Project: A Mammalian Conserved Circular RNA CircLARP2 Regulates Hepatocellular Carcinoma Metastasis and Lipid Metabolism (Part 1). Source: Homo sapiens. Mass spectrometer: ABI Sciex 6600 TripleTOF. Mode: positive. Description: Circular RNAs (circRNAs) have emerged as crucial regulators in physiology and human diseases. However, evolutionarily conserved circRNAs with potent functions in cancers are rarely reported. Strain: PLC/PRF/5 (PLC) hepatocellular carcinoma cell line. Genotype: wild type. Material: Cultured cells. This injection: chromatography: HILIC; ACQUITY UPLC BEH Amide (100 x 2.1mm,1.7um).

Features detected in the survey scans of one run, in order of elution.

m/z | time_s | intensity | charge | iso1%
261.143 | 241 | 5.9e3 | 1 | 17
603.290 | 241 | 5.5e3 | - | -
174.111 | 241 | 4.6e3 | - | -
361.271 | 241 | 3.4e3 | - | -
172.097 | 241 | 3.2e3 | - | -
178.051 | 241 | 2.8e3 | - | -
204.068 | 242 | 5.6e3 | - | -
163.041 | 242 | 5.6e3 | - | -
621.297 | 242 | 5.0e3 | 1 | 32
220.083 | 242 | 5.0e3 | 1 | 18
565.310 | 242 | 3.9e3 | 1 | 48
98.975 | 242 | 3.2e3 | - | -
117.037 | 242 | 2.9e3 | - | -
661.267 | 242 | 2.3e3 | 1 | 31
194.104 | 242 | 2.3e3 | - | -
335.071 | 242 | 2.2e3 | - | -
581.308 | 242 | 1.8e4 | 1 | 28
339.288 | 242 | 1.3e4 | 1 | 22
601.330 | 242 | 9.5e3 | 1 | 40
599.315 | 242 | 7.7e3 | 1 | 30
639.287 | 242 | 5.8e3 | - | -
326.144 | 242 | 4.7e3 | 1 | 22
215.047 | 242 | 4.3e3 | 1 | 14
263.101 | 242 | 2.2e3 | - | -
244.153 | 243 | 1.9e4 | 1 | 17
637.271 | 243 | 5.5e3 | 1 | 29
263.141 | 243 | 2.8e3 | - | -
331.070 | 243 | 2.3e3 | - | -
84.910 | 244 | 4.0e3 | - | -
297.990 | 244 | 3.3e3 | - | -
324.129 | 244 | 2.2e3 | - | -
314.005 | 245 | 2.4e3 | - | -
166.949 | 245 | 7.5e3 | - | -
555.289 | 245 | 2.8e3 | 1 | 29
313.273 | 245 | 2.8e3 | - | -
611.254 | 245 | 2.3e3 | - | -
226.024 | 247 | 1.1e4 | - | -
317.113 | 247 | 2.3e3 | - | -
632.090 | 248 | 1.1e4 | 1 | 28
851.098 | 248 | 8.9e3 | 1 | 34
518.964 | 248 | 8.9e3 | 1 | 27
500.996 | 248 | 7.3e3 | - | -
676.178 | 248 | 6.9e3 | 1 | 34
91.053 | 248 | 5.7e3 | - | -
1054.136 | 248 | 5.6e3 | 1 | 59
79.053 | 248 | 4.9e3 | - | -
77.013 | 248 | 4.7e3 | - | -
671.097 | 248 | 4.6e3 | 1 | 46
297.963 | 248 | 4.0e3 | - | -
102.045 | 248 | 3.8e3 | - | -
149.059 | 248 | 1.7e4 | 1 | 13
726.083 | 248 | 1.6e4 | 1 | 47
131.048 | 248 | 1.1e4 | 1 | 11
173.079 | 248 | 1.1e4 | - | -
77.038 | 248 | 9.7e3 | - | -
890.107 | 248 | 7.5e3 | 1 | 43
1093.140 | 248 | 5.1e3 | 1 | 65
107.049 | 248 | 5.0e3 | - | -
170.059 | 248 | 4.4e3 | - | -
93.070 | 248 | 3.8e3 | - | -
502.995 | 248 | 3.0e3 | - | -
119.071 | 248 | 2.9e3 | - | -
165.576 | 248 | 2.4e3 | - | -
231.438 | 248 | 2.4e3 | - | -
612.028 | 248 | 2.4e3 | - | -
929.119 | 248 | 2.3e3 | - | -
222.096 | 249 | 1.8e4 | 1 | 11
159.090 | 249 | 1.4e4 | 1 | 10
118.065 | 249 | 1.3e4 | - | -
144.080 | 249 | 1.1e4 | 1 | 16
132.079 | 249 | 6.6e3 | - | -
463.085 | 249 | 6.4e3 | - | -
523.053 | 249 | 6.2e3 | - | -
112.894 | 249 | 6.0e3 | - | -
126.054 | 249 | 6.0e3 | - | -
512.152 | 249 | 5.4e3 | 1 | 30
557.973 | 249 | 5.2e3 | - | -
746.038 | 249 | 4.8e3 | - | -
949.075 | 249 | 3.7e3 | 1 | 46
244.079 | 249 | 3.7e3 | - | -
527.032 | 249 | 3.7e3 | - | -
521.996 | 249 | 3.3e3 | - | -
988.084 | 249 | 3.3e3 | - | -
117.056 | 249 | 3.2e3 | - | -
559.968 | 249 | 3.1e3 | - | -
571.121 | 249 | 2.6e3 | - | -
130.064 | 249 | 2.5e3 | - | -
315.929 | 249 | 2.3e3 | - | -
844.015 | 250 | 5.8e3 | 1 | 40
368.081 | 250 | 5.7e3 | - | -
883.029 | 250 | 4.5e3 | - | -
785.051 | 250 | 4.0e3 | 1 | 49
679.994 | 250 | 3.9e3 | - | -
187.077 | 250 | 3.7e3 | - | -
1047.053 | 250 | 3.6e3 | - | -
981.005 | 250 | 3.5e3 | - | -
642.978 | 250 | 3.2e3 | - | -
354.939 | 250 | 2.5e3 | - | -
114.893 | 250 | 2.4e3 | - | -
748.042 | 250 | 2.3e3 | - | -
476.962 | 250 | 1.6e4 | 1 | 20
378.985 | 250 | 1.2e4 | 1 | 14
144.065 | 250 | 9.8e3 | - | -
535.925 | 250 | 9.1e3 | 1 | 23
298.008 | 250 | 8.6e3 | - | -
738.961 | 250 | 8.5e3 | 1 | 29
836.933 | 250 | 8.3e3 | 1 | 30
640.981 | 250 | 6.4e3 | - | -
358.027 | 250 | 5.4e3 | - | -
413.902 | 250 | 5.1e3 | - | -
621.028 | 250 | 4.8e3 | 1 | 27
318.965 | 250 | 4.6e3 | - | -
941.990 | 250 | 4.6e3 | 1 | 43
875.947 | 250 | 3.9e3 | - | -
777.972 | 250 | 3.9e3 | - | -
245.994 | 250 | 3.5e3 | - | -
415.900 | 250 | 3.1e3 | - | -
467.961 | 250 | 2.9e3 | - | -
395.939 | 250 | 2.9e3 | - | -
96.044 | 250 | 2.8e3 | - | -
421.973 | 250 | 2.6e3 | - | -
177.966 | 250 | 2.5e3 | - | -
452.914 | 250 | 2.3e3 | - | -
653.091 | 251 | 1.6e4 | 1 | 28
810.031 | 251 | 6.9e3 | 1 | 28
712.056 | 251 | 4.7e3 | - | -
484.976 | 251 | 4.1e3 | - | -
849.043 | 251 | 3.2e3 | - | -
441.948 | 251 | 3.1e3 | - | -
523.987 | 251 | 2.2e3 | - | -
548.034 | 252 | 1.7e4 | 1 | 27
606.998 | 252 | 1.1e4 | 1 | 24
908.007 | 252 | 7.4e3 | 1 | 31
979.086 | 252 | 4.7e3 | - | -
743.986 | 252 | 4.5e3 | 1 | 32
196.963 | 252 | 3.6e3 | - | -
486.974 | 252 | 3.1e3 | - | -
429.100 | 252 | 3.1e3 | - | -
467.010 | 252 | 3.1e3 | - | -
513.021 | 252 | 2.8e3 | - | -
704.976 | 253 | 1.7e4 | 1 | 26
450.056 | 253 | 1.5e4 | 1 | 21
776.049 | 253 | 1.4e4 | 1 | 26
619.107 | 253 | 1.4e4 | - | -
945.100 | 253 | 9.8e3 | 1 | 37
678.071 | 253 | 7.9e3 | 1 | 35
450.993 | 253 | 7.0e3 | - | -
847.120 | 253 | 6.8e3 | - | -
621.107 | 253 | 5.1e3 | - | -
452.993 | 253 | 4.8e3 | - | -
749.143 | 253 | 4.8e3 | - | -
913.038 | 253 | 3.7e3 | - | -
878.020 | 253 | 3.6e3 | - | -
815.054 | 253 | 3.4e3 | - | -
717.078 | 253 | 3.3e3 | - | -
849.119 | 253 | 3.1e3 | - | -
984.114 | 253 | 2.5e3 | - | -
644.088 | 253 | 2.0e4 | - | -
802.953 | 253 | 1.9e4 | 1 | 27
911.114 | 253 | 1.9e4 | 1 | 30
874.026 | 253 | 1.6e4 | 1 | 31
813.136 | 253 | 1.2e4 | 1 | 34
646.088 | 253 | 7.7e3 | - | -
715.160 | 253 | 7.6e3 | - | -
744.928 | 253 | 4.3e3 | - | -
365.973 | 253 | 4.0e3 | - | -
550.106 | 253 | 3.6e3 | - | -
884.210 | 253 | 3.2e3 | - | -
717.159 | 253 | 3.2e3 | - | -
646.943 | 253 | 3.1e3 | - | -
806.949 | 253 | 3.0e3 | - | -
263.979 | 253 | 2.7e3 | - | -
815.996 | 253 | 2.7e3 | - | -
433.974 | 253 | 2.6e3 | - | -
264.924 | 253 | 2.4e3 | - | -
463.976 | 253 | 2.4e3 | - | -
708.974 | 253 | 2.2e3 | - | -
817.058 | 253 | 2.2e3 | - | -
267.998 | 254 | 9.4e3 | - | -
844.036 | 254 | 7.8e3 | 1 | 25
479.036 | 254 | 7.4e3 | - | -
379.921 | 254 | 6.1e3 | - | -
841.964 | 254 | 5.9e3 | 1 | 32
387.990 | 254 | 5.2e3 | - | -
744.918 | 254 | 4.8e3 | - | -
361.954 | 254 | 4.8e3 | - | -
938.018 | 254 | 4.4e3 | 1 | 38
746.064 | 254 | 3.7e3 | - | -
381.061 | 254 | 3.6e3 | - | -
681.917 | 254 | 3.6e3 | 1 | 32
1035.992 | 254 | 3.1e3 | - | -
443.897 | 254 | 3.0e3 | - | -
677.845 | 254 | 2.3e3 | - | -
772.966 | 255 | 1.3e4 | 1 | 26
674.989 | 255 | 7.7e3 | 1 | 22
309.984 | 255 | 4.7e3 | - | -
392.901 | 255 | 2.6e3 | - | -
362.903 | 255 | 2.4e3 | - | -
739.827 | 255 | 2.3e3 | - | -
577.867 | 255 | 2.2e3 | - | -
